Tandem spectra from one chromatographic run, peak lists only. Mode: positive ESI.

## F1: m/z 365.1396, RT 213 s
major, 50-100%: 365.1384. minor, 0-10%: 117.0897, 175.1319, 178.0651, 192.1296, 231.1225, 238.1088, 270.9247, 272.0724, 292.1284, 321.1334, 336.1728, 363.1707, 363.2104.

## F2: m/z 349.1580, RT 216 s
major, 50-100%: 349.1608. minor, 0-10%: 82.8852, 149.0598, 164.1038, 176.1068, 222.1102, 263.0986, 269.0723, 283.0233, 290.1666, 294.9898, 309.6856, 347.1110, 347.1797.

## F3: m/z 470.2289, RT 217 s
major, 50-100%: 345.1443, 470.2284. moderate, 10-50%: 346.1437. minor, 0-10%: 177.1111, 180.1006, 213.1017, 259.1484, 261.1053, 281.1263, 317.1480, 348.1539, 467.2762, 468.2560, 468.3162.

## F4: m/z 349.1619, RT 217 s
major, 50-100%: 349.1591. moderate, 10-50%: 105.0329, 126.0969, 177.0581, 247.1310, 293.1903, 339.1289, 347.1881. minor, 0-10%: 141.0908, 143.0703, 203.0829, 266.1794, 331.2523, 347.1147.

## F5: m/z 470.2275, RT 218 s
major, 50-100%: 345.1446, 470.2285. moderate, 10-50%: 283.1003, 346.1437, 467.2375. minor, 0-10%: 164.0707, 180.1009, 233.1328, 262.1140, 326.1555, 343.1632, 363.6640, 436.7210, 455.2032.

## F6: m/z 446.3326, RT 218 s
major, 50-100%: 430.3310. moderate, 10-50%: 128.0686, 428.3117, 431.3358. minor, 0-10%: 180.0972, 227.1279, 233.0816, 234.0795, 249.1535, 273.2166, 322.1639, 323.1799, 429.3195, 446.3303.

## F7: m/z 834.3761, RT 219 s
major, 50-100%: 180.1010. moderate, 10-50%: 367.2314, 464.7545, 530.2027, 834.3848. minor, 0-10%: 81.0343, 139.0691, 305.1799, 435.2243, 495.1703, 509.2638, 576.0765, 696.7335, 793.8881.

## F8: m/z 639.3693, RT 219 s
major, 50-100%: 468.2486, 593.3336, 639.3739. moderate, 10-50%: 180.1014, 284.1542, 301.1522, 337.0985, 343.1635, 344.1712, 433.2045, 469.2516, 572.0020, 594.3333, 636.1330.

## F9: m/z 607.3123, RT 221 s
major, 50-100%: 180.1011, 303.1740, 317.1472, 607.3155. moderate, 10-50%: 139.0467, 149.0580, 301.1518, 302.0915, 317.1074, 330.0938, 395.2146, 482.2248, 587.3101, 605.3006.

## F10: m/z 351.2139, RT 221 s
major, 50-100%: 351.2155. minor, 0-10%: 85.0655, 149.0975, 159.1240, 200.0932, 204.1088, 231.1167, 254.0780, 288.0793, 322.0541, 333.2037, 349.1628, 349.1933, 349.2826.

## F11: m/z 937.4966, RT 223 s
major, 50-100%: 479.2065, 481.2782. moderate, 10-50%: 463.2686, 480.2044, 481.2136, 482.2720, 497.2169, 498.2216, 935.4323. minor, 0-10%: 427.2490, 439.2261, 464.0683, 464.2756, 479.0833.

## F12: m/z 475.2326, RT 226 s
major, 50-100%: 475.2342. moderate, 10-50%: 145.1006, 175.1159, 185.1349, 231.1205, 245.1362, 251.1615, 263.1307, 265.1551, 337.1767, 353.1087, 369.2052, 397.1972, 458.3697.

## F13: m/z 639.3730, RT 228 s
major, 50-100%: 468.2478, 593.3325, 639.3783. moderate, 10-50%: 180.0973, 285.1572, 301.1522, 343.1648, 344.1696, 466.2269, 469.2491, 594.3361, 595.3417. minor, 0-10%: 215.0247, 329.1347.

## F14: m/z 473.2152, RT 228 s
major, 50-100%: 261.1101. moderate, 10-50%: 233.0797, 262.1111, 473.2153. minor, 0-10%: 133.0633, 135.0803, 163.0735, 177.0926, 255.1285, 273.2251, 309.1490, 328.1443, 412.3223, 413.1855.

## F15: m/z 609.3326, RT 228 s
major, 50-100%: 180.1015, 303.1707. moderate, 10-50%: 304.1748, 484.2426, 609.3351. minor, 0-10%: 124.0725, 181.1058, 301.1532, 359.1963, 484.2828, 485.2845, 486.2539, 607.2831, 607.3244.

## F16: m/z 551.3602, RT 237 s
major, 50-100%: 549.3430, 551.3547. moderate, 10-50%: 197.0099, 261.1079, 295.0839, 299.1772, 300.1814, 301.1914, 302.1970, 331.0614, 425.2641, 426.2742, 427.2824, 515.1960.

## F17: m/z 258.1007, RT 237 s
major, 50-100%: 197.0120, 215.0211, 258.1005. moderate, 10-50%: 105.0328, 160.9897, 163.0771, 164.0798, 179.0010, 197.0833, 206.0874. minor, 0-10%: 106.0370, 117.0894, 191.0583, 209.0706.

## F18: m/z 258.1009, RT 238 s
major, 50-100%: 258.1012. moderate, 10-50%: 105.0323, 160.9908, 163.0737, 164.0777, 179.0003, 197.0114, 197.0831, 206.0878, 215.0222. minor, 0-10%: 117.0884, 191.0591, 209.0656, 240.1324.

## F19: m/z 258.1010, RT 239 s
major, 50-100%: 258.1011. moderate, 10-50%: 105.0319, 160.9911, 163.0749, 179.0018, 197.0107, 197.0849, 206.0887, 215.0221. minor, 0-10%: 106.0345, 145.0714, 164.0793, 209.0697, 216.0278.

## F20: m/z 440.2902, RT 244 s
major, 50-100%: 315.2050, 440.2930. moderate, 10-50%: 438.1772. minor, 0-10%: 83.0825, 126.0923, 171.0816, 218.9971, 233.0819, 244.1212, 249.2670, 257.1277, 263.1447, 316.2030, 317.2193.

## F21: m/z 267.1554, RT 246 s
major, 50-100%: 267.1550. moderate, 10-50%: 249.1584. minor, 0-10%: 93.0685, 105.0305, 109.0991, 125.0932, 159.1160, 161.1379, 179.0009, 197.1038, 221.0951, 229.1441, 254.1604, 263.0757.

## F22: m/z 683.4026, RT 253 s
major, 50-100%: 236.1281, 361.2107. moderate, 10-50%: 248.1285, 266.1364, 337.0996, 338.1055, 339.1086, 362.2138, 365.1357, 366.1354, 595.3452, 596.3431, 665.3854. minor, 0-10%: 218.1183.

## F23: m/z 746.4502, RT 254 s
major, 50-100%: 746.4434. moderate, 10-50%: 177.0550, 185.0997, 215.0346, 319.3789, 329.1879, 344.7630, 394.6539, 434.2101, 457.2379, 496.2807, 619.3618, 621.3781, 744.4319.

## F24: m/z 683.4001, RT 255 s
major, 50-100%: 236.1277, 361.2113. moderate, 10-50%: 176.1050, 206.1188, 218.1165, 237.1325, 337.1013, 338.1067, 345.1804, 362.2151, 365.1352, 366.1372, 595.3516, 596.3483.

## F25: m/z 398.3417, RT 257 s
major, 50-100%: 398.3417. minor, 0-10%: 123.0326, 149.0623, 163.0756, 168.1018, 179.0013, 197.0171, 215.0219, 237.1292, 285.0934, 327.0435, 333.2279, 379.2514, 382.2049.

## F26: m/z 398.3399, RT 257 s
major, 50-100%: 398.3406. minor, 0-10%: 99.0426, 105.0319, 109.1037, 121.0832, 136.1191, 151.1161, 166.1267, 246.1278, 259.1029, 284.1898, 287.2024, 353.2071, 379.2906.

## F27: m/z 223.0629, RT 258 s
major, 50-100%: 223.0645. moderate, 10-50%: 119.0892, 149.0920, 151.1095, 180.1115, 191.0049, 196.0176, 199.0514, 210.0168. minor, 0-10%: 105.0319, 106.0374, 135.0750, 192.9828, 193.0361.

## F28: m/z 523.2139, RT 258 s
major, 50-100%: 523.2166. moderate, 10-50%: 129.0666, 163.0754, 201.1263, 202.1312, 249.0370, 345.1996, 451.5068, 463.1908, 505.2844, 507.2633, 520.3138, 521.3451, 521.3717.

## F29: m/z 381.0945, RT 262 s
major, 50-100%: 381.0966. moderate, 10-50%: 105.0320, 124.1292, 163.0760, 192.1569, 193.1579, 233.0749, 294.2016, 316.1750, 323.0938, 345.2259. minor, 0-10%: 147.0999, 196.1368, 249.1246.

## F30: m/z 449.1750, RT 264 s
major, 50-100%: 449.1779. moderate, 10-50%: 133.0631. minor, 0-10%: 96.0552, 105.0318, 118.0833, 145.0512, 163.0720, 180.1020, 263.0548, 341.2507, 355.2624, 431.3138, 447.2404, 447.3102.

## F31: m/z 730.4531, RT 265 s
major, 50-100%: 730.4492. moderate, 10-50%: 110.0635, 131.0860, 191.1009, 325.1579, 337.1094, 439.2279, 480.2813, 541.2994, 605.3724, 728.4005. minor, 0-10%: 209.1326, 231.2129, 591.3376.

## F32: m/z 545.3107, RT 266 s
major, 50-100%: 255.1488, 422.2429. moderate, 10-50%: 337.1035, 420.2316, 421.2345, 423.2476, 545.3148. minor, 0-10%: 212.1321, 256.1549, 271.1465, 334.1870, 338.1109, 348.2029, 362.2156.

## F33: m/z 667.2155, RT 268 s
major, 50-100%: 337.1049, 353.0982. moderate, 10-50%: 338.1066, 354.1020. minor, 0-10%: 180.1023, 337.0529, 353.1585, 353.2278, 355.1038, 367.2504, 370.1278, 434.7331, 449.1615, 594.3401.

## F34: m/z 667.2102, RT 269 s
major, 50-100%: 353.0998. moderate, 10-50%: 337.1033, 338.1064, 354.1000. minor, 0-10%: 227.1373, 284.2128, 337.0587, 355.1014, 355.2933, 377.2050, 477.0842, 618.6312, 665.3759, 665.4489.

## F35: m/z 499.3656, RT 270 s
major, 50-100%: 261.1086, 499.3675. moderate, 10-50%: 112.0705, 112.0889, 161.1334, 225.1697, 262.1102, 279.1623, 287.1006, 368.2159, 373.0092, 427.2120, 480.3298, 497.2442.

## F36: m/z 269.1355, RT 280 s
major, 50-100%: 269.1350. minor, 0-10%: 77.0379, 110.9744, 113.0958, 121.0741, 153.0946, 157.0546, 159.0163, 160.9895, 179.1446, 202.0725, 203.1449, 215.0143, 231.1151.

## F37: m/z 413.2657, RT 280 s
major, 50-100%: 413.2675. moderate, 10-50%: 105.0310, 137.1000, 149.0555, 285.2232, 395.1846, 411.1352, 411.1906. minor, 0-10%: 97.0999, 107.0549, 109.0871, 296.1064, 333.8405, 345.1908.

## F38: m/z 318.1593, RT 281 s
major, 50-100%: 149.0586, 180.1006. moderate, 10-50%: 105.0315, 150.0603, 151.0651, 181.1035, 206.0486, 224.0567, 242.0690. minor, 0-10%: 95.0546, 224.0793, 240.0590, 265.2307, 287.1238.

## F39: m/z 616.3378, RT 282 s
major, 50-100%: 202.0834, 315.1660. moderate, 10-50%: 148.0729, 180.1022, 181.1065, 316.1720, 327.1670. minor, 0-10%: 203.0889, 283.1835, 305.1798, 328.1749, 331.1317, 367.1573, 597.3532.

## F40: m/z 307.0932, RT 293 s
major, 50-100%: 307.0960. moderate, 10-50%: 151.0744. minor, 0-10%: 85.1010, 99.0427, 153.0793, 163.0257, 169.1021, 171.0899, 213.9408, 232.9264, 255.1279, 257.0356, 258.1242, 288.0344.

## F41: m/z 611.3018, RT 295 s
major, 50-100%: 611.3066. moderate, 10-50%: 133.0723, 187.1129, 365.1338, 423.2023, 609.2817, 609.3451. minor, 0-10%: 149.0657, 299.1478, 337.1128, 338.1115, 401.2008, 554.2675, 565.1645.

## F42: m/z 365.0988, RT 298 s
major, 50-100%: 365.1029. minor, 0-10%: 105.0316, 137.0952, 151.0943, 205.1214, 208.9753, 243.1015, 263.0994, 315.1399, 316.6711, 323.0750, 324.1788, 353.2440, 363.2206.

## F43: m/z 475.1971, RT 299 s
major, 50-100%: 149.0590, 163.0743, 193.0812, 475.2028. moderate, 10-50%: 117.0891, 149.0224, 150.0632, 237.0777, 249.0706, 319.2469, 436.2484, 473.2415, 473.3044, 473.3631.

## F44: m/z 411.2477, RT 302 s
major, 50-100%: 411.2493. minor, 0-10%: 83.0853, 133.1010, 199.1405, 225.1309, 225.1650, 351.1873, 353.1135, 356.2585, 365.0983, 373.2666, 382.0069, 395.2892, 409.2581.

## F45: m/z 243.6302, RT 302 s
major, 50-100%: 144.0625, 232.1176. moderate, 10-50%: 126.0917, 128.0652, 135.1194, 143.9812, 155.0019, 182.0966, 189.1728, 191.1404, 212.0710, 221.0922, 233.1278, 235.1406.

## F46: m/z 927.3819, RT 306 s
major, 50-100%: 927.3862. moderate, 10-50%: 867.3667, 868.3613, 923.0139. minor, 0-10%: 169.1017, 305.1887, 365.2116, 425.2371, 567.2571, 627.2726, 687.2989, 747.3308, 807.3397, 924.0110.

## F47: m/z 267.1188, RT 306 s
major, 50-100%: 267.1185. moderate, 10-50%: 165.0938, 224.0891. minor, 0-10%: 136.0596, 140.9852, 161.0114, 196.9654, 199.0648, 212.9769, 221.1841, 245.1511, 249.1821, 265.1303, 265.1681.

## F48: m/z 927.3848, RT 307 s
major, 50-100%: 927.3821. moderate, 10-50%: 867.3608, 923.0082. minor, 0-10%: 305.1880, 365.2104, 366.2157, 425.2277, 507.2291, 567.2509, 627.2750, 807.3323, 868.3634, 869.3691, 924.0198.

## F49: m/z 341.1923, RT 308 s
major, 50-100%: 163.0734, 341.1941. moderate, 10-50%: 105.0336, 339.1084. minor, 0-10%: 106.0331, 154.1286, 159.1120, 160.0617, 163.0499, 208.1098, 255.0649, 259.1633, 279.2302, 339.2548.

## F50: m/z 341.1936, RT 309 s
major, 50-100%: 163.0747, 341.1935. moderate, 10-50%: 105.0317, 164.0798, 339.1094. minor, 0-10%: 135.0382, 149.0620, 163.0513, 163.1535, 205.0473, 206.1084, 247.3098, 287.0075, 339.2505.

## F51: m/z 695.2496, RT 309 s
major, 50-100%: 381.1308. moderate, 10-50%: 337.1050, 382.1335. minor, 0-10%: 168.1020, 338.1100, 353.2001, 379.1097, 383.1364, 437.1948, 457.2199, 498.3114, 580.2040, 693.4270, 693.4778.

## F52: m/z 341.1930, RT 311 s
major, 50-100%: 163.0736, 341.1921. moderate, 10-50%: 105.0322. minor, 0-10%: 150.9822, 152.1075, 153.1040, 172.9594, 180.1060, 217.0905, 251.1965, 269.1408, 323.1732, 339.1038, 339.1963.

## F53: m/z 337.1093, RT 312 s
major, 50-100%: 337.1044. moderate, 10-50%: 335.2199. minor, 0-10%: 335.1730.

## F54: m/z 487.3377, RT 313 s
major, 50-100%: 487.3401. moderate, 10-50%: 233.1522. minor, 0-10%: 119.0860, 127.0737, 153.1299, 161.1309, 189.1637, 210.1136, 219.1294, 261.1687, 308.2608, 335.1861, 402.2224, 434.3197.

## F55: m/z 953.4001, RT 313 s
major, 50-100%: 953.4020. moderate, 10-50%: 169.0995, 221.1345, 331.0036, 451.2478, 893.3762, 894.3788. minor, 0-10%: 179.0832, 391.2253, 423.2430, 454.2052, 581.3043, 619.2238, 641.3217.

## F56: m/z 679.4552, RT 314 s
major, 50-100%: 365.1350, 679.4596. moderate, 10-50%: 337.1048, 366.1424. minor, 0-10%: 335.2127, 338.1031, 357.2820, 363.1180, 367.1409, 367.2141, 415.2700, 491.2248, 677.4057, 677.4471.

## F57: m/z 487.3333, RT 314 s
major, 50-100%: 487.3271. moderate, 10-50%: 149.0608, 163.0766, 357.2799, 485.2718, 485.3320. minor, 0-10%: 91.0535, 121.0977, 172.9608, 233.1479, 267.2434, 383.1229, 449.0392, 479.3460.

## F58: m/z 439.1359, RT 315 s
major, 50-100%: 439.1364. moderate, 10-50%: 113.0800, 119.0840, 145.0705, 178.9995, 189.0881, 319.2814, 375.1308, 383.3284, 436.1586. minor, 0-10%: 82.0743, 135.1196, 286.1004, 396.2865.

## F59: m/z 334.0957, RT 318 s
major, 50-100%: 149.0588. moderate, 10-50%: 105.0320, 150.0625, 334.0961. minor, 0-10%: 151.0646, 160.9892, 179.0018, 197.0119, 215.0229, 285.0632.

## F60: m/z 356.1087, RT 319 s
major, 50-100%: 149.0586. moderate, 10-50%: 105.0322, 356.1090. minor, 0-10%: 160.9876, 163.1465, 167.1046, 179.0022, 197.0135, 215.0226, 215.1747, 221.1487, 247.1681, 285.0702, 311.0616.

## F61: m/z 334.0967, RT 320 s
major, 50-100%: 149.0587. moderate, 10-50%: 105.0320, 150.0619, 334.0964. minor, 0-10%: 106.0357, 151.0626, 160.9893, 179.0000, 197.0116, 215.0212, 285.0640.

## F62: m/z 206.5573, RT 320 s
major, 50-100%: 105.0322. moderate, 10-50%: 106.0393, 168.9953, 195.0523, 197.0155, 204.0534. minor, 0-10%: 148.0887, 150.9818, 160.9931, 165.1124, 166.0989, 179.0008, 191.1299, 198.0096.

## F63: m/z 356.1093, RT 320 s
major, 50-100%: 149.0582. moderate, 10-50%: 105.0319, 133.1014, 197.0120, 311.0815, 339.2638, 356.1055. minor, 0-10%: 81.0656, 159.1148, 215.0208, 243.2097, 262.1888, 275.1997, 321.2636.

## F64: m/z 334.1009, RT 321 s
major, 50-100%: 149.0585. moderate, 10-50%: 105.0320, 150.0620, 334.0960. minor, 0-10%: 160.9911, 179.0010, 197.0119, 215.0210, 285.0656.

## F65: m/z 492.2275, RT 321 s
major, 50-100%: 334.0964. moderate, 10-50%: 149.0591, 475.1064. minor, 0-10%: 105.0325, 150.0609, 160.9904, 179.0009, 197.0122, 215.0235, 285.0638, 335.0999, 371.0793, 389.0909, 476.1083.

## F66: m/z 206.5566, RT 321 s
major, 50-100%: 105.0315. moderate, 10-50%: 179.0015, 195.0509, 197.0119. minor, 0-10%: 83.0575, 95.0498, 125.0970, 131.9669, 148.0813, 150.9809, 160.9775, 165.1125, 168.9928, 176.9994.

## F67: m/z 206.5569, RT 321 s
major, 50-100%: 105.0324. moderate, 10-50%: 160.9918, 165.1139, 179.0014, 195.0486, 197.0121, 204.0504. minor, 0-10%: 77.0378, 95.0480, 106.0471, 142.0592, 164.9599, 166.0975, 168.9940.

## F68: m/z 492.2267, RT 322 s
major, 50-100%: 334.0961. moderate, 10-50%: 149.0582. minor, 0-10%: 105.0329, 160.9890, 178.9997, 197.0120, 215.0204, 335.0991, 336.0973, 345.0611, 371.0807, 389.0869, 475.1086, 476.1100.

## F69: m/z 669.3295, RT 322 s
major, 50-100%: 353.0779, 373.2256, 669.3373. moderate, 10-50%: 149.0603, 337.1015, 337.2068, 339.1158, 354.0837, 355.2170, 374.2250, 391.2337. minor, 0-10%: 163.0703, 334.0946, 355.0880.

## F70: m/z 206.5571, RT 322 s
major, 50-100%: 105.0319. moderate, 10-50%: 148.0869, 150.9823, 165.1150, 167.1195, 168.9973, 178.9969, 195.0461, 197.0093, 204.0525. minor, 0-10%: 84.9551, 106.0336, 160.9828, 195.1629.

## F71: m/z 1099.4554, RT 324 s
major, 50-100%: 1099.4604. minor, 0-10%: 157.1006, 195.1146, 299.1750, 477.2615, 537.2905, 538.2851, 859.3785, 919.3968, 979.4353, 980.4144, 1039.4384, 1040.4548, 1041.4425.

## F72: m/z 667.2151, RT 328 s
major, 50-100%: 337.1040. moderate, 10-50%: 338.1074, 339.2490, 353.1001, 373.2252. minor, 0-10%: 163.0774, 233.0756, 337.2069, 339.1063, 351.2085, 355.2144, 371.2040, 374.2334, 391.2349.

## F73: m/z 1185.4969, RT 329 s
major, 50-100%: 1185.4971. moderate, 10-50%: 1125.4652. minor, 0-10%: 193.0989, 219.1161, 221.1354, 945.4031, 1005.4266, 1006.4222, 1007.4601, 1065.4530, 1066.4562, 1067.4786, 1126.4708, 1127.4542.

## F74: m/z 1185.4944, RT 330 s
major, 50-100%: 1185.4906. moderate, 10-50%: 1125.4679. minor, 0-10%: 245.1315, 563.3042, 705.3214, 826.3853, 945.4111, 946.4103, 1005.4343, 1006.4517, 1065.4573, 1066.4547, 1126.4714, 1127.5046.

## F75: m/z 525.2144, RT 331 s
major, 50-100%: 525.2079. moderate, 10-50%: 261.1137, 305.1059. minor, 0-10%: 119.0860, 157.0909, 158.0857, 163.0724, 191.0679, 225.1011, 306.1064, 348.2291, 403.1696, 409.1256, 523.3611.

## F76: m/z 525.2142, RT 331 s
major, 50-100%: 261.1094, 305.0966, 403.1746, 409.1259. moderate, 10-50%: 149.0571, 189.0157, 210.1222, 252.1428, 253.1501, 293.1733, 364.2421, 473.3532, 489.3557, 507.3416.

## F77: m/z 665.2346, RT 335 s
major, 50-100%: 351.1199. moderate, 10-50%: 337.1035, 352.1234. minor, 0-10%: 335.2111, 338.1079, 353.1264, 354.1346, 357.1570.

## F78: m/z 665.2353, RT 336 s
major, 50-100%: 337.1040, 351.1199. moderate, 10-50%: 338.1088, 352.1223. minor, 0-10%: 335.1249, 335.2200, 336.1235, 337.2346, 339.1090, 353.1235, 663.3422.

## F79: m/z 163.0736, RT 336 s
major, 50-100%: 163.0747. moderate, 10-50%: 105.0320, 119.0490. minor, 0-10%: 91.0545, 129.0708.

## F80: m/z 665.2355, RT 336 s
major, 50-100%: 337.1043, 351.1205. moderate, 10-50%: 338.1069, 352.1221. minor, 0-10%: 335.1302, 335.2136, 337.0437, 339.1082, 353.1266, 663.4296.

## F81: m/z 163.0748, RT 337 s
major, 50-100%: 163.0721. moderate, 10-50%: 105.0319, 119.0500. minor, 0-10%: 95.0545, 103.9547, 104.9803, 107.0826, 126.0435.

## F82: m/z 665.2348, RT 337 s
major, 50-100%: 337.1040, 351.1195. moderate, 10-50%: 338.1053, 352.1221. minor, 0-10%: 89.0584, 149.0595, 335.1215, 337.0378, 339.1069, 339.1759, 351.0198, 353.1275, 661.6223, 663.4283.

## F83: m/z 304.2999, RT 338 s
major, 50-100%: 304.3017. moderate, 10-50%: 91.0546, 92.0571, 212.2366, 213.2426, 285.2610. minor, 0-10%: 122.9115, 180.1040, 186.0228, 192.1479, 212.1592, 253.0213, 270.9343, 302.3079.

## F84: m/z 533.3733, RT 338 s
major, 50-100%: 533.3721. moderate, 10-50%: 149.0585, 531.3629. minor, 0-10%: 89.0587, 160.9895, 188.0921, 193.0866, 236.9840, 245.1348, 379.2324, 388.1656, 402.2975, 513.4061, 530.3598.

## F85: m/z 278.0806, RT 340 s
major, 50-100%: 278.0816. moderate, 10-50%: 105.0335, 109.1026, 113.0627, 149.0575, 163.0283, 178.9964, 197.0093, 226.0683. minor, 0-10%: 109.0654, 149.0238, 151.1417, 204.0516, 239.1166.

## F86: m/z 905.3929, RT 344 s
major, 50-100%: 905.3934. moderate, 10-50%: 143.0692, 590.3417, 845.3979, 846.3909. minor, 0-10%: 97.0646, 114.1016, 151.0789, 164.0807, 209.1249, 212.0594, 305.1506, 403.2429, 545.2581.

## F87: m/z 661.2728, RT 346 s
major, 50-100%: 337.1021, 347.1591. moderate, 10-50%: 291.0943, 338.1093, 345.1743, 348.1622. minor, 0-10%: 90.0639, 217.1334, 333.2277, 338.0814, 349.1661, 351.1215, 365.1353, 472.5484.

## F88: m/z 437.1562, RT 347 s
major, 50-100%: 437.1556. moderate, 10-50%: 423.3257, 435.2961, 435.3260. minor, 0-10%: 163.0233, 205.2007, 207.1476, 259.2122, 260.1970, 280.2289, 405.1675, 419.3290, 421.2030, 435.1604.

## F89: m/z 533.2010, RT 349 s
major, 50-100%: 362.1272. moderate, 10-50%: 105.0326, 163.0751, 363.1300, 503.1374. minor, 0-10%: 164.0772, 179.0011, 197.0107, 215.0231, 364.1291, 399.1108, 504.1412, 505.1394, 521.1469.

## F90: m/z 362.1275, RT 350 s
major, 50-100%: 163.0745. moderate, 10-50%: 105.0328, 164.0794, 362.1283. minor, 0-10%: 106.0353, 165.0842, 179.0089, 197.0110, 215.0197.

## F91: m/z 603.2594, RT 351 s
major, 50-100%: 261.1093, 365.1378. minor, 0-10%: 133.0852, 204.1108, 258.2869, 262.1174, 362.1424, 365.0835, 366.1357, 444.2332, 480.0877, 549.5441, 600.3401, 601.3599.

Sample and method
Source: Homo sapiens
Mass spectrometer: maXis
Study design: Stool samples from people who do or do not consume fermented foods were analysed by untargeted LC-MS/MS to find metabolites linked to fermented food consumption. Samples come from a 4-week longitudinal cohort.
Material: feces
Project: Danone fermentation study
